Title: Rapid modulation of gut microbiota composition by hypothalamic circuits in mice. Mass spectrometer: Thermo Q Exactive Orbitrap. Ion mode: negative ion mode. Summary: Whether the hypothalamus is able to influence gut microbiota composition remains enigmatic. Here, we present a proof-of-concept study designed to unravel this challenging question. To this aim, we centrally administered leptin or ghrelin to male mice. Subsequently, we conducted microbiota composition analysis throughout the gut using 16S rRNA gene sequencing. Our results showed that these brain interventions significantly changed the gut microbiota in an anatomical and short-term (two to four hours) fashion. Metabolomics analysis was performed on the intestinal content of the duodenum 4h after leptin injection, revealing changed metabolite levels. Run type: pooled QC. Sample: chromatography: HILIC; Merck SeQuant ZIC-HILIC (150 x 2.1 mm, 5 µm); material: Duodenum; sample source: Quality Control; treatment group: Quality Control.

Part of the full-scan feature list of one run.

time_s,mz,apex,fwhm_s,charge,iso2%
374,555.274,8.5e5,13,-,-
374,762.388,7.4e5,10,-,-
374,132.869,5.8e5,23,-,-
374,134.866,2.8e5,26,-,-
374,66.010,1.9e5,30,-,-
374,133.021,1.8e5,30,-,-
374,182.998,1.8e5,26,-,-
374,337.039,1.8e5,13,-,-
374,136.864,1.7e5,16,-,-
374,231.932,1.3e5,30,-,-
374,229.006,1.3e5,43,-,-
374,204.034,1.2e5,20,-,-
374,742.540,9.5e4,30,-,-
374,91.029,6.2e4,17,-,-
374,131.073,5.6e4,190,-,-
374,144.993,5.1e4,23,-,-
374,122.001,4.1e4,27,-,-
374,178.978,4.1e4,16,-,-
374,68.994,3.8e4,39,-,-
374,96.961,3.4e4,23,-,-
374,144.031,3.1e4,37,-,-
377,91.002,6.9e5,95,-,-
377,706.314,3.6e5,20,1,-
377,759.292,2.4e5,10,-,-
377,244.094,7.5e4,13,-,-
377,72.993,3.7e4,30,-,-
377,423.275,3.7e4,30,-,-
377,121.031,3.3e4,46,-,-
377,177.041,3.2e4,56,-,-
381,171.079,5.6e4,148,-,-
381,117.057,3.8e4,46,-,-
384,507.273,4.4e5,13,-,-
384,91.991,1.8e5,20,-,-
384,91.027,1.8e5,23,-,-
384,509.288,1.3e5,17,-,-
384,433.236,1.1e5,20,-,-
384,228.983,9.9e4,40,-,-
384,92.011,5.8e4,49,-,-
384,375.276,5.1e4,59,-,-
384,113.001,4.6e4,37,-,-
384,244.986,4.0e4,37,-,-
384,94.012,3.6e4,30,-,-
387,774.548,4.3e5,13,1,16
387,539.122,3.4e5,13,-,-
387,216.099,2.6e5,16,-,-
387,750.548,2.6e5,16,1,-
387,748.531,1.9e5,13,1,-
387,480.276,4.4e4,17,-,-
391,528.299,6.4e5,13,1,-
391,746.515,4.4e5,16,1,-
391,722.515,2.5e5,17,1,-
391,704.299,1.7e5,17,-,-
391,140.987,3.8e4,33,-,-
391,187.098,3.3e4,23,-,-
391,160.063,3.0e4,33,-,-
394,483.273,5.5e5,13,-,-
394,270.744,3.6e4,37,-,-
397,189.005,4.7e5,13,-,-
397,762.511,3.5e5,17,-,-
397,508.221,3.3e5,17,-,-
397,790.541,3.2e5,13,1,-
397,764.526,2.7e5,10,1,-
397,168.982,1.1e5,17,-,-
397,80.965,1.0e5,23,-,-
397,192.034,3.9e4,30,-,-
401,738.509,7.2e5,14,-,-
401,885.553,1.1e5,17,-,-
401,181.038,6.6e4,14,-,-
401,752.561,5.4e4,30,-,-
404,740.524,6.2e5,13,-,-
408,714.510,7.8e5,13,-,-
408,92.011,4.4e4,13,-,-
411,139.008,4.8e5,10,-,-
411,68.996,3.8e5,19,-,-
411,857.522,1.4e5,23,1,-
411,271.127,1.3e5,26,-,-
411,160.045,7.7e4,33,-,-
417,91.002,7.4e5,75,-,-
417,833.520,7.1e5,13,1,-
417,861.553,3.4e5,13,-,-
417,91.991,1.2e5,16,-,-
421,128.825,5.4e5,16,-,-
421,513.976,3.8e5,19,-,-
421,514.605,2.5e5,26,-,-
421,79.957,1.1e5,16,-,-
421,79.955,9.7e4,19,-,-
424,287.612,5.2e5,10,-,-
424,514.597,4.4e5,26,-,-
424,723.481,2.6e5,16,2,-
424,496.271,2.1e5,23,-,-
424,409.236,1.7e5,26,-,-
424,498.250,1.4e5,19,-,-
424,79.953,1.1e5,16,-,-
424,91.014,6.1e4,42,-,-
430,85.030,6.9e5,19,-,-
430,208.986,6.3e5,13,-,-
430,305.013,6.0e5,13,-,-
430,83.014,1.9e5,19,-,-
430,194.998,1.8e5,10,-,-
430,171.079,1.3e5,16,-,-
430,183.005,9.0e4,16,-,-
430,433.236,7.1e4,42,-,-
433,126.937,9.5e5,16,-,-
433,71.014,5.2e5,16,-,-
433,328.224,3.3e5,13,-,-
433,210.984,2.7e5,68,-,-
433,66.010,2.3e5,62,-,-
433,133.020,1.5e5,16,-,-
433,182.047,7.0e4,33,-,-
433,138.032,6.5e4,55,-,-
437,358.045,9.0e5,13,-,-
437,68.996,7.5e5,16,-,-
437,135.972,6.4e5,62,-,-
437,149.047,4.8e5,42,-,-
437,834.530,3.8e5,13,1,-
437,168.015,3.6e5,10,-,-
437,166.995,2.9e5,62,-,-
437,541.265,2.8e5,10,-,-
437,263.140,2.8e5,13,-,-
437,223.047,2.1e5,10,-,-
437,182.998,2.0e5,36,-,-
437,133.021,1.9e5,52,-,-
437,418.027,1.1e5,16,-,-
440,187.039,5.2e5,13,-,-
440,224.763,3.1e5,13,-,-
440,430.011,2.9e5,13,-,-
440,241.980,2.7e5,26,-,-
440,90.981,2.0e5,49,-,-
440,592.363,1.7e5,13,-,-
440,228.972,1.2e5,13,-,-
440,308.077,1.1e5,10,-,-
440,177.041,7.5e4,26,-,-
440,124.016,7.0e4,36,-,-
440,141.925,6.4e4,29,-,-
440,144.925,6.0e4,36,-,-
440,82.947,5.9e4,55,-,-
440,92.976,5.7e4,65,-,-
440,90.990,5.6e4,33,-,-
440,84.991,4.8e4,29,-,-
440,84.944,4.0e4,33,-,-
443,303.050,8.2e5,13,-,-
443,126.924,6.2e5,13,-,-
443,124.926,6.2e5,13,-,-
443,222.765,4.4e5,13,-,-
443,305.047,3.8e5,13,-,-
443,277.156,3.6e5,13,-,-
443,252.935,3.6e5,13,-,-
443,249.008,3.2e5,13,-,-
443,254.933,3.2e5,13,-,-
443,428.014,2.7e5,13,-,-
443,220.767,1.8e5,13,-,-
443,78.917,1.5e5,13,-,-
443,260.981,1.2e5,13,-,-
443,258.982,9.6e4,13,-,-
443,121.031,9.4e4,55,-,-
443,230.970,8.9e4,13,-,-
443,168.982,7.5e4,26,-,-
443,73.971,6.2e4,49,-,-
443,173.083,4.5e4,26,-,-
443,204.974,4.5e4,29,-,-
446,111.021,9.9e5,52,-,-
446,786.532,8.3e5,16,1,12
446,68.996,7.1e5,20,-,-
446,302.007,4.9e5,13,-,-
446,130.052,4.7e5,29,-,-
446,152.987,3.5e5,13,-,-
446,210.045,2.8e5,13,-,-
446,160.045,2.7e5,23,-,-
446,331.034,2.7e5,26,-,-
446,139.008,2.5e5,20,-,-
446,425.277,2.5e5,16,-,-
446,399.276,2.2e5,49,-,-
446,103.005,2.1e5,23,-,-
446,133.011,2.0e5,29,-,-
446,80.965,1.9e5,20,-,-
446,222.027,1.2e5,20,-,-
446,161.010,1.1e5,46,-,-
446,138.021,1.0e5,62,-,-
446,159.067,1.0e5,52,-,-
446,121.006,9.2e4,59,-,-
446,117.057,7.8e4,55,-,-
446,144.993,7.3e4,52,-,-
446,423.275,6.9e4,49,-,-
446,173.058,6.9e4,29,-,-
446,221.002,6.7e4,33,-,-
446,94.005,6.7e4,36,-,-
446,192.068,5.2e4,29,-,-
446,88.989,5.2e4,23,-,-
446,128.019,4.9e4,26,-,-
446,304.236,4.9e4,26,-,-
446,194.083,4.9e4,33,-,-
446,160.898,4.1e4,29,-,-
446,162.895,3.0e4,33,-,-
450,283.078,9.5e5,13,-,-
450,503.178,6.7e5,13,1,-
450,155.000,6.4e5,52,1,-
450,178.816,5.6e5,23,-,-
450,71.014,5.2e5,20,-,-
450,176.818,3.8e5,23,-,-
450,256.059,3.7e5,13,-,-
